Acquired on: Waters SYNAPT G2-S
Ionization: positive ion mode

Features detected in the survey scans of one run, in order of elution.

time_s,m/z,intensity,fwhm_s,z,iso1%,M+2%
969,148.087,1.9e2,21,-,-,-
969,139.914,1.5e2,12,-,-,-
970,241.270,3.6e2,7,-,-,-
970,258.278,2.5e2,12,-,-,-
970,538.162,2.5e2,21,-,-,-
970,175.133,2.2e2,35,-,-,-
970,707.126,2.1e2,7,-,-,-
970,429.233,1.5e2,10,-,-,-
971,139.122,2.9e2,5,-,-,-
971,551.627,2.6e2,14,-,-,-
971,187.126,2.2e2,13,-,-,-
971,637.966,1.6e2,18,-,-,-
971,332.355,1.4e2,7,-,-,-
972,834.257,1.5e2,8,-,-,-
973,149.023,2.5e2,12,-,-,-
973,753.237,1.4e2,10,-,-,-
974,230.139,3.5e2,24,-,-,-
974,242.284,1.9e2,10,-,-,-
974,460.478,1.7e2,32,-,-,-
974,715.163,1.4e2,17,-,-,-
975,779.149,3.1e2,9,-,-,-
975,710.192,3.0e2,6,-,-,-
975,388.390,2.7e2,10,1,37,-
975,762.215,2.4e2,16,-,-,-
975,322.986,1.9e2,10,-,-,-
975,213.115,1.8e2,13,-,-,-
977,189.114,1.8e2,18,-,-,-
977,800.253,1.6e2,9,-,-,-
977,836.231,1.6e2,16,-,-,-
977,102.968,1.6e2,10,-,-,-
977,160.901,1.5e2,26,-,-,-
978,181.170,2.0e2,22,-,-,-
978,835.224,1.6e2,18,-,-,-
979,348.324,2.9e2,19,-,-,-
979,780.150,2.6e2,5,-,-,-
979,354.287,2.2e2,11,-,-,-
979,271.166,1.7e2,13,-,-,-
979,570.596,1.7e2,17,-,-,-
980,781.144,2.1e2,14,-,-,-
980,706.131,2.0e2,22,-,-,-
